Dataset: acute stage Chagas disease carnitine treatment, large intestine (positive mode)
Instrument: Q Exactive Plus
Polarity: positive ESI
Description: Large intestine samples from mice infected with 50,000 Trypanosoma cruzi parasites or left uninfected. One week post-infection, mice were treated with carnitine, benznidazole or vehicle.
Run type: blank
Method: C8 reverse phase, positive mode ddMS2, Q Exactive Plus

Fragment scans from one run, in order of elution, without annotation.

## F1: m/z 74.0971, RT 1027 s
56.0502: 43; 57.0342: 19; 57.0454: 10; 57.0705: 2; 74.0969: 100

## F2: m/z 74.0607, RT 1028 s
56.0502: 68; 57.0342: 29; 57.0454: 13; 57.0705: 2; 70.0657: 1; 74.0605: 100

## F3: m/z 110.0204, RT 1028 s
69.0453: 14; 72.9376: 4; 74.9982: 3; 77.9992: 54; 82.0654: 2; 83.0608: 2; 87.0044: 100; 90.9479: 2; 92.0498: 3; 93.0450: 2;
96.0096: 5; 98.0140: 3; 99.0134: 3; 110.0202: 6

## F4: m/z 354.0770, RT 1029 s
62.9823: 17; 64.9776: 2; 104.0084: 9; 104.9924: 22; 132.9871: 97; 144.0394: 5; 146.0186: 11; 172.0345: 5; 216.0240: 17; 226.0683: 11;
244.0552: 2; 244.0787: 35; 336.0658: 24; 354.0761: 100

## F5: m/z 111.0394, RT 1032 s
78.9994: 16; 88.0046: 100; 97.0098: 20

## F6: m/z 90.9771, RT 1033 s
65.0392: 12; 71.0688: 5; 73.0846: 100

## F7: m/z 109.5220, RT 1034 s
65.9928: 4; 68.0499: 3; 68.9939: 3; 69.0453: 13; 72.9376: 5; 74.9980: 6; 77.0016: 2; 77.9992: 57; 82.0657: 5; 86.0066: 5;
87.0044: 100; 89.0086: 6; 90.9479: 4; 92.0497: 3; 93.0449: 4; 96.0096: 5; 98.0139: 8

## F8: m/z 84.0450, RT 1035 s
55.0549: 3; 56.0502: 55; 57.0534: 3; 57.0706: 1; 67.0548: 4; 84.0448: 100

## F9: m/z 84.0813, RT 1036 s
55.0549: 2; 56.0501: 27; 57.0535: 1; 67.0547: 2; 69.0576: 1; 84.0811: 100

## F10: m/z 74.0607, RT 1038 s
56.0502: 62; 57.0342: 27; 57.0454: 15; 57.0705: 3; 70.0657: 1; 74.0605: 100

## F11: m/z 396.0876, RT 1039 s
62.9823: 22; 64.9780: 2; 104.0086: 12; 104.9925: 33; 132.9869: 14; 144.0394: 9; 172.0339: 8; 216.0239: 41; 286.0896: 2; 314.0838: 4;
336.0655: 100; 396.0865: 53

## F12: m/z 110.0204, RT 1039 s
68.0499: 4; 69.0452: 18; 72.9376: 4; 74.9981: 3; 77.9992: 47; 82.0655: 3; 83.0608: 3; 87.0043: 100; 90.9480: 3; 92.0497: 3;
93.0451: 3; 96.0095: 4; 98.0138: 2; 99.0137: 3; 110.0202: 6

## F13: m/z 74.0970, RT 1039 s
56.0501: 39; 57.0341: 16; 57.0454: 8; 57.0705: 2; 70.0656: 1; 74.0969: 100

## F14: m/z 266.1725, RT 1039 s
57.8944: 3; 101.1262: 3; 266.1710: 100

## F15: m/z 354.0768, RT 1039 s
62.9824: 15; 64.9780: 2; 104.0086: 9; 104.9924: 25; 132.9871: 82; 144.0394: 5; 146.0186: 11; 172.0343: 5; 206.0392: 2; 216.0238: 14;
226.0680: 9; 244.0784: 38; 336.0660: 23; 354.0763: 100

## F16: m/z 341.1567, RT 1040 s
52.8972: 1; 57.0705: 3; 62.9822: 2; 64.9779: 2; 183.2309: 1; 195.0640: 2; 213.0731: 12; 237.1084: 14; 298.3482: 1; 299.1093: 9;
341.1560: 100

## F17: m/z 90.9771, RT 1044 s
56.9652: 3; 61.0661: 3; 65.0391: 14; 71.0691: 8; 73.0846: 100; 74.9329: 2; 90.9769: 3

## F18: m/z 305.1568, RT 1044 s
53.9300: 1; 62.9822: 2; 64.9778: 2; 113.0594: 9; 114.0630: 7; 164.9195: 12; 196.9736: 2; 287.1118: 2; 305.1556: 100

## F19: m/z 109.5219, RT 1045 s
65.9928: 4; 68.0499: 3; 68.9939: 2; 69.0453: 11; 72.9376: 3; 74.9981: 4; 77.9992: 54; 82.0657: 5; 83.0609: 2; 86.0067: 3;
87.0044: 100; 89.0086: 4; 90.9480: 3; 92.0497: 3; 96.0097: 4; 98.0138: 6

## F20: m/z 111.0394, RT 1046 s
78.9994: 15; 88.0046: 100; 97.0097: 22

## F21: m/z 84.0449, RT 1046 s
55.0549: 4; 56.0502: 55; 57.0536: 2; 57.0706: 1; 67.0547: 5; 69.0578: 1; 82.0656: 2; 84.0448: 100

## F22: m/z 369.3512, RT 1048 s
67.0548: 27; 69.0704: 21; 81.0703: 50; 83.0859: 23; 93.0702: 23; 95.0858: 49; 105.0700: 33; 107.0856: 20; 109.1013: 47; 119.0857: 19;
121.1010: 17; 133.1010: 17; 135.1164: 32; 147.1165: 53; 149.1323: 17; 161.1320: 41; 175.1482: 21; 369.3494: 100

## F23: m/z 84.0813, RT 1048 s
55.0549: 2; 56.0501: 25; 57.0534: 1; 67.0547: 2; 82.0655: 1; 84.0811: 100

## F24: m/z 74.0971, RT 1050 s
56.0502: 43; 57.0342: 17; 57.0454: 9; 57.0705: 1; 70.0317: 1; 74.0969: 100

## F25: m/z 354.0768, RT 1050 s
62.9824: 17; 64.9779: 4; 72.0813: 4; 104.0086: 12; 104.9925: 25; 132.9871: 94; 144.0390: 2; 146.0188: 14; 172.0338: 5; 206.0409: 2;
216.0240: 12; 226.0677: 10; 244.0788: 39; 336.0655: 26; 354.0763: 100

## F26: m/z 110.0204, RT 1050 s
68.0500: 5; 69.0453: 16; 69.8802: 3; 72.9376: 4; 74.9981: 2; 77.9992: 54; 83.0608: 3; 87.0044: 100; 90.9482: 3; 92.0500: 4;
93.0449: 3; 96.0095: 5; 98.0140: 2; 99.0138: 2; 110.0203: 4

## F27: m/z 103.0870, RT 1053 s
56.9654: 5; 58.0657: 3; 59.0610: 100; 60.0450: 9; 60.0562: 2; 61.0849: 2; 75.1005: 2; 85.0765: 2; 86.0605: 9; 103.0884: 2

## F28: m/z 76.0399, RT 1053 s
58.0294: 18; 58.0658: 100; 59.0372: 83; 76.0398: 96

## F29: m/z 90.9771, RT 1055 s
64.9480: 2; 65.0391: 11; 70.0363: 10; 71.0689: 6; 73.0846: 100; 81.9677: 2

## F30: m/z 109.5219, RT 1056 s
65.9928: 3; 67.0547: 3; 68.0499: 4; 68.9938: 2; 69.0452: 14; 72.9377: 5; 74.9980: 4; 77.9992: 59; 82.0655: 5; 83.0607: 3;
86.0066: 4; 87.0044: 100; 89.0085: 5; 90.9482: 4; 92.0498: 3; 93.0448: 4; 96.0095: 5; 98.0137: 9
